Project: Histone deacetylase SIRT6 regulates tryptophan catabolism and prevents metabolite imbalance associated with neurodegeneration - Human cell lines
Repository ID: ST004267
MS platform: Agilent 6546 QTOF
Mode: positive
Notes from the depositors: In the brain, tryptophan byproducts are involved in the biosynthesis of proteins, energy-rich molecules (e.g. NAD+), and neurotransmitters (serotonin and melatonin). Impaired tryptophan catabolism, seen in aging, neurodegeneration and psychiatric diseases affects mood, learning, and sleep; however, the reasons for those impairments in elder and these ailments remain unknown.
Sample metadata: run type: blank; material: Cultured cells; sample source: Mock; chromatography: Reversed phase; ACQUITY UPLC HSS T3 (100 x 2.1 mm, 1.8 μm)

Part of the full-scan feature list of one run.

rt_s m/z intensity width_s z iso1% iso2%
1035 876.760 1.5e4 14 - - -
1035 400.211 1.4e4 13 - - -
1035 577.408 1.3e4 10 - - -
1035 792.703 1.3e4 11 - - -
1035 726.625 1.3e4 11 1 59 -
1035 808.701 1.2e4 15 - - -
1035 466.280 1.2e4 9 - - -
1035 836.578 1.2e4 6 - - -
1035 956.788 1.2e4 14 1 71 -
1035 806.708 1.1e4 14 1 70 -
1035 924.783 1.1e4 13 - - -
1035 888.761 1.0e4 18 - - -
1035 202.216 1.0e4 65 - - -
1035 788.607 9.8e3 24 - - -
1035 770.566 9.7e3 13 - - -
1035 312.229 9.4e3 20 - - -
1035 650.642 8.9e3 6 - - -
1035 649.462 8.3e3 9 - - -
1035 774.593 8.3e3 13 - - -
1035 445.330 8.3e3 8 - - -
1035 728.600 7.8e3 5 - - -
1035 238.201 7.7e3 9 - - -
1035 604.586 7.7e3 44 - - -
1036 544.456 4.3e4 10 1 36 -
1036 143.154 4.0e4 25 - - -
1036 113.071 3.8e4 10 - - -
1036 284.206 3.3e4 18 - - -
1036 877.759 3.0e4 10 1 69 35
1036 951.823 2.3e4 10 1 64 30
1036 790.593 2.1e4 9 1 47 -
1036 492.403 2.0e4 11 1 36 -
1036 903.773 2.0e4 10 - - -
1036 536.487 1.9e4 9 - - -
1036 723.638 1.8e4 10 - - -
1036 905.785 1.5e4 9 - - -
1036 621.434 1.4e4 8 - - -
1036 492.461 1.4e4 11 - - -
1036 693.490 1.3e4 10 - - -
1036 724.631 1.2e4 13 - - -
1036 504.358 1.2e4 16 - - -
1036 656.581 1.1e4 11 - - -
1036 465.811 9.5e3 29 - - -
1036 590.570 8.9e3 25 - - -
1036 516.534 8.3e3 26 - - -
1036 880.261 8.2e3 5 2 168 -
1036 950.826 8.1e3 6 - - -
1038 176.139 4.4e4 9 - - -
1038 196.154 3.3e4 14 - - -
1038 431.383 2.6e4 6 - - -
1038 114.066 1.4e4 6 - - -
1038 448.435 1.4e4 11 - - -
1038 560.560 1.1e4 24 - - -
1038 426.801 9.1e3 6 - - -
1038 266.211 8.8e3 14 - - -
1039 129.987 4.8e4 18 - - -
1039 104.107 3.0e4 29 - - -
1039 60.055 2.0e4 9 - - -
1039 365.887 1.8e4 8 - - -
1039 304.972 1.3e4 5 - - -
1039 131.162 1.2e4 56 - - -
1039 943.781 1.2e4 157 - - -
1039 870.720 8.6e3 11 - - -
1040 265.962 5.1e4 10 - - -
1040 721.505 2.9e4 25 1 74 -
1040 197.974 1.6e4 19 - - -
1040 270.977 1.4e4 14 - - -
1040 910.715 8.7e3 21 - - -
1041 326.876 4.6e4 16 1 16 -
1041 401.936 1.9e4 11 - - -
1041 333.949 1.6e4 11 - - -
1041 393.206 1.3e4 8 - - -
1041 281.936 1.1e4 6 - - -
1041 342.849 1.1e4 8 - - -
1041 546.812 1.0e4 11 - - -
1041 569.849 8.7e3 5 - - -
1041 935.728 8.4e3 19 - - -
1043 144.990 3.8e4 14 - - -
1043 530.839 3.0e4 15 1 18 -
1043 469.923 1.6e4 11 - - -
1043 537.911 1.4e4 18 - - -
1043 394.866 9.2e3 13 - - -
1043 693.453 8.9e3 6 - - -
1043 635.411 8.8e3 10 - - -
1044 502.378 5.2e4 14 - - -
1044 633.453 4.5e4 11 1 40 -
1044 517.369 4.3e4 11 1 29 -
1044 216.922 2.8e4 11 - - -
1044 462.851 2.8e4 15 1 21 -
1044 666.813 2.6e4 14 1 23 -
1044 598.826 2.4e4 14 - - -
1044 488.871 2.0e4 9 - - -
1044 420.884 1.7e4 9 - - -
1044 605.898 1.3e4 13 - - -
1044 445.312 1.3e4 13 - - -
1044 673.885 1.2e4 15 - - -
1044 741.872 1.2e4 9 - - -
1044 561.484 1.1e4 15 1 46 -
1044 750.774 1.1e4 10 - - -
1044 455.370 1.1e4 8 - - -
1044 218.919 9.9e3 16 - - -
1044 678.483 9.7e3 10 - - -
1044 928.719 7.6e3 6 - - -
1044 693.471 7.6e3 8 - - -
1045 217.104 5.2e4 30 1 11 -
1045 619.438 3.5e4 11 1 42 -
1045 685.434 3.2e4 20 1 46 -
1045 734.801 2.5e4 13 1 29 -
1045 938.761 2.3e4 11 1 42 -
1045 261.130 2.3e4 31 - - -
1045 802.788 2.2e4 11 1 29 -
1045 311.255 1.9e4 13 - - -
1045 135.003 1.9e4 18 - - -
1045 80.948 1.9e4 9 - - -
1045 190.901 1.6e4 11 - - -
1045 352.897 1.5e4 14 - - -
1045 556.858 1.5e4 10 - - -
1045 258.889 1.5e4 14 - - -
1045 692.833 1.5e4 8 - - -
1045 624.846 1.4e4 9 - - -
1045 828.807 1.3e4 8 - - -
1045 707.490 1.1e4 10 - - -
1045 809.860 1.1e4 9 - - -
1045 215.125 1.0e4 10 - - -
1045 108.068 9.7e3 6 - - -
1045 297.240 8.8e3 23 - - -
1045 148.935 8.7e3 5 - - -
1045 128.107 8.6e3 25 - - -
1045 413.265 8.1e3 21 - - -
1046 173.078 4.9e4 26 - - -
1046 561.395 2.9e4 13 1 35 -
1046 663.463 2.2e4 13 1 45 -
1046 870.776 2.2e4 11 1 29 -
1046 605.421 2.0e4 13 1 38 -
1046 760.820 1.5e4 9 - - -
1046 305.156 1.4e4 31 - - -
1046 964.780 1.3e4 9 - - -
1046 357.260 1.2e4 33 - - -
1046 896.793 1.2e4 8 - - -
1046 649.443 1.1e4 10 1 49 -
1046 815.476 1.1e4 23 1 50 -
1046 157.083 9.0e3 6 - - -
1046 877.847 8.8e3 9 - - -
1046 945.834 8.8e3 6 - - -
1046 415.301 8.6e3 13 - - -
1046 371.275 7.8e3 8 - - -
1048 65.012 5.0e4 10 - - -
1048 385.291 5.0e4 11 1 24 -
1048 414.326 4.7e4 13 1 24 -
1048 185.114 3.9e4 11 - - -
1048 341.265 2.6e4 13 1 28 -
1048 747.489 2.3e4 31 1 52 -
1048 401.286 1.9e4 14 - - -
1048 725.120 1.5e4 6 1 63 54
1048 65.024 1.5e4 11 - - -
1048 283.093 1.4e4 9 - - -
1048 145.108 1.3e4 6 - - -
1048 503.381 1.1e4 18 - - -
1048 64.128 1.0e4 5 - - -
1048 459.327 9.3e3 10 - - -
1048 349.182 8.9e3 10 - - -
1048 445.340 8.3e3 10 - - -
1049 514.874 4.5e4 14 - - -
1049 582.861 3.7e4 14 - - -
1049 174.938 3.5e4 10 - - -
1049 650.848 3.4e4 13 - - -
1049 718.835 3.3e4 10 - - -
1049 854.809 3.2e4 9 - - -
1049 786.823 3.1e4 9 - - -
1049 990.784 2.9e4 9 1 24 -
1049 922.797 2.8e4 9 1 20 -
1049 341.244 1.6e4 8 - - -
1049 371.255 1.2e4 18 - - -
1049 503.333 1.2e4 16 - - -
1049 547.359 1.0e4 13 - - -
1049 914.809 8.3e3 5 - - -
1050 201.232 5.0e4 9 - - -
1050 378.899 4.9e4 15 - - -
1050 446.887 4.9e4 15 - - -
1050 701.408 3.8e4 18 1 47 21
1050 310.912 3.7e4 16 - - -
1050 385.270 2.4e4 14 - - -
1050 162.907 2.0e4 28 - - -
1050 429.296 1.6e4 21 - - -
1050 189.052 1.5e4 18 - - -
1050 954.733 1.2e4 16 1 57 -
1050 682.787 9.5e3 10 - - -
1050 429.239 9.4e3 15 - - -
1050 886.748 9.1e3 10 - - -
1050 415.281 8.9e3 15 - - -
1050 614.799 8.8e3 10 - - -
1050 141.138 8.6e3 28 - - -
1050 244.923 8.3e3 13 - - -
1050 128.143 8.0e3 6 - - -
1050 524.824 7.8e3 8 - - -
1051 116.107 4.0e4 54 - - -
1051 165.113 3.8e4 5 - - -
1051 857.661 3.2e4 13 1 58 -
1051 883.680 1.9e4 20 1 69 -
1051 210.148 1.8e4 13 - - -
1051 174.017 1.6e4 13 - - -
1051 108.081 1.4e4 21 - - -
1051 927.704 1.3e4 19 - - -
1051 158.096 1.2e4 9 - - -
1051 136.112 1.1e4 34 - - -
1051 925.687 1.1e4 16 - - -
1051 258.898 1.0e4 9 - - -
1051 320.315 9.9e3 14 - - -
1051 320.863 8.9e3 19 - - -
1051 459.306 8.1e3 24 - - -
1051 953.721 8.0e3 15 - - -
1051 154.122 7.9e3 28 - - -
1051 388.850 7.8e3 15 - - -
1053 194.117 4.6e4 20 - - -
1053 919.451 4.5e4 14 1 50 23
1053 879.496 4.2e4 16 1 53 -
1053 157.108 3.4e4 5 - - -
1053 194.153 3.4e4 6 - - -
1053 628.498 3.0e4 19 1 34 -
1053 877.479 2.7e4 16 1 59 -
1053 113.071 2.4e4 11 - - -
1053 903.493 1.8e4 16 1 52 -
1053 298.346 1.8e4 8 - - -
1053 931.526 1.5e4 19 - - -
1053 703.536 1.5e4 21 - - -
1053 133.034 1.3e4 9 - - -
1053 867.435 1.3e4 20 - - -
1053 945.465 1.2e4 14 1 66 -
1053 901.479 1.1e4 16 - - -
1053 971.481 1.1e4 14 - - -
1053 929.716 1.1e4 14 - - -
1053 391.341 9.1e3 16 - - -
1053 961.424 8.6e3 9 - - -
1053 947.480 8.5e3 11 - - -
1053 903.701 7.6e3 11 - - -
1054 570.456 5.0e4 19 1 38 -
1054 720.552 4.9e4 18 1 43 13
1054 584.472 4.9e4 16 1 32 -
1054 876.557 3.5e4 18 1 50 -
1054 987.438 2.9e4 11 1 56 -
1054 874.542 2.6e4 6 1 53 -
1054 851.544 2.6e4 16 - - -
1054 658.508 2.0e4 20 1 43 -
1054 825.448 2.0e4 18 - - -
1054 195.122 1.8e4 25 - - -
1054 119.083 1.8e4 5 - - -
1054 253.140 1.8e4 5 - - -
1054 151.096 1.5e4 24 - - -
1054 680.478 1.4e4 15 1 57 -
1054 163.132 1.3e4 40 - - -
1054 692.521 1.1e4 18 - - -
1054 893.439 1.1e4 16 - - -
1054 663.457 1.1e4 16 - - -
1054 210.112 1.1e4 9 - - -
1054 905.507 1.1e4 15 - - -
1054 148.096 9.5e3 5 - - -
1054 347.315 9.4e3 9 - - -
1054 168.123 9.4e3 19 - - -
1054 278.138 9.2e3 10 - - -
1054 344.227 8.3e3 21 - - -
1054 935.425 8.3e3 13 - - -
1054 910.804 8.0e3 11 - - -
1054 688.519 7.9e3 10 - - -
1055 931.734 4.8e4 14 1 66 30
1055 468.388 4.5e4 16 - - -
1055 512.414 3.8e4 19 - - -
1055 380.336 3.7e4 18 1 26 -
1055 350.326 3.4e4 16 1 25 -
1055 614.482 3.0e4 20 1 44 -
1055 556.441 2.8e4 19 - - -
1055 396.331 1.4e4 21 - - -
1055 644.492 1.3e4 18 - - -
1055 760.582 1.1e4 20 - - -
1055 166.097 1.1e4 16 - - -
1055 716.550 9.8e3 18 - - -
1055 759.588 9.1e3 16 - - -
1055 125.071 8.6e3 20 - - -
1055 377.325 7.8e3 15 - - -
1055 928.707 7.7e3 9 - - -
1056 424.362 3.5e4 19 - - -
1056 905.718 3.2e4 14 1 55 26
1056 957.749 2.1e4 13 1 74 38
1056 196.154 2.1e4 18 - - -
1056 113.107 2.0e4 43 - - -
1056 600.466 1.7e4 19 1 48 -
1056 336.310 1.5e4 19 - - -
1056 885.693 1.3e4 10 1 56 -
1056 702.534 1.2e4 19 - - -
1056 100.075 9.2e3 21 - - -
1056 436.341 9.1e3 15 - - -
1056 131.117 8.9e3 16 - - -
1056 704.542 8.6e3 14 - - -
1058 123.091 2.6e4 49 - - -
1058 672.524 1.8e4 19 1 41 -
1058 368.424 1.8e4 11 - - -
1058 310.214 1.5e4 5 - - -
1058 766.536 1.3e4 20 - - -
1058 924.491 1.1e4 11 - - -
1058 710.643 1.1e4 13 - - -
1058 891.751 1.0e4 18 - - -
1058 240.243 1.0e4 9 - - -
1058 465.317 1.0e4 18 - - -
1058 828.472 9.0e3 13 - - -
1058 284.206 8.2e3 10 - - -
1058 352.305 7.9e3 20 - - -
1058 894.442 7.7e3 11 - - -
1059 272.258 5.0e4 8 - - -
1059 294.240 2.1e4 6 - - -
1059 938.835 1.8e4 14 1 59 -
1059 912.819 1.1e4 14 - - -
1059 557.443 9.7e3 16 - - -
1059 300.201 9.6e3 21 - - -
1060 806.491 2.8e4 13 - - -
1060 826.453 1.5e4 16 1 46 -
1060 151.123 1.2e4 13 - - -
1060 854.482 1.1e4 16 - - -
1060 440.357 8.8e3 25 - - -
1062 881.512 4.4e4 18 1 51 -
1062 810.521 2.5e4 13 - - -
1062 756.476 1.5e4 13 1 46 -
1062 242.258 8.5e3 10 - - -
1062 256.175 7.9e3 18 - - -
1063 834.521 5.2e4 13 1 58 -
1063 504.359 5.1e4 14 1 37 -
1063 857.511 5.1e4 18 1 47 -
1063 782.491 4.9e4 14 1 43 -
1063 850.542 4.3e4 19 - - -
1063 798.511 3.1e4 18 1 53 -
1063 883.526 2.7e4 18 1 52 25
1063 214.227 1.8e4 10 - - -
1063 744.551 1.4e4 19 1 53 -
1063 850.494 8.6e3 9 - - -
1063 932.529 8.2e3 15 - - -
1063 871.470 7.9e3 9 - - -
1063 873.483 7.8e3 11 - - -
1063 872.476 7.8e3 9 - - -
1064 909.544 4.3e4 19 1 55 21
1064 904.588 3.1e4 11 1 54 28
1064 852.556 3.1e4 18 1 54 27
1064 826.537 2.8e4 18 1 36 -
1064 833.513 2.4e4 11 - - -
1064 781.484 2.3e4 11 - - -
1064 845.455 2.2e4 13 - - -
1064 859.527 2.1e4 18 1 54 -
1064 718.536 2.0e4 19 1 50 -
1064 878.571 2.0e4 18 1 48 26
1064 887.561 1.9e4 10 1 58 -
1064 862.552 1.7e4 13 1 50 -
1064 828.513 1.7e4 10 - - -
1064 239.106 1.6e4 9 - - -
1064 476.327 1.4e4 16 - - -
1064 815.697 1.4e4 20 - - -
1064 186.196 1.3e4 9 - - -
1064 777.450 1.3e4 10 1 62 -
1064 147.076 1.2e4 5 - - -
1064 746.563 9.4e3 18 - - -
1064 495.439 9.2e3 9 - - -
1064 772.496 9.2e3 16 - - -
1064 816.645 9.2e3 23 1 74 -
1064 249.915 8.7e3 6 - - -
1064 703.572 7.8e3 13 - - -
1065 788.540 5.2e4 11 1 47 -
1065 840.572 3.2e4 11 1 53 20
1065 734.495 2.9e4 13 1 48 21
1065 521.455 2.8e4 13 1 41 -
1065 148.060 2.0e4 11 - - -
1065 818.588 1.8e4 10 1 52 -
1065 222.954 1.6e4 8 - - -
1065 573.486 1.6e4 11 1 52 -
1065 575.501 1.6e4 10 1 40 -
1065 481.286 1.5e4 18 - - -
1065 885.479 1.4e4 5 - - -
1065 330.072 1.4e4 6 - - -
1065 837.680 1.2e4 11 1 56 -
1065 861.543 1.2e4 16 - - -
1065 758.494 1.2e4 11 1 44 -
1065 811.526 1.2e4 11 - - -
1065 816.572 1.2e4 10 1 55 -
1065 838.551 1.1e4 10 1 63 -
1065 838.627 1.0e4 10 1 69 -
1065 310.113 9.9e3 13 - - -
1065 365.104 9.4e3 9 - - -
1065 171.099 9.2e3 25 - - -
1065 725.555 9.1e3 8 - - -
1065 599.501 8.9e3 8 - - -
1065 181.927 8.4e3 5 - - -
1065 902.421 8.1e3 5 - - -
1067 158.165 2.4e4 6 - - -
1067 605.549 1.5e4 10 1 41 -
1067 221.993 1.2e4 9 - - -
1067 627.533 1.1e4 9 1 48 -
1067 332.094 9.4e3 10 - - -
1067 503.203 9.3e3 6 - - -
1067 110.071 8.8e3 8 - - -
1068 265.111 2.0e4 8 - - -
1068 354.931 1.7e4 8 - - -
1068 526.312 1.2e4 10 - - -
1068 313.905 1.1e4 6 - - -
1069 846.475 2.2e4 11 1 56 53
1069 300.289 1.3e4 19 - - -
1070 211.946 4.0e4 9 - - -
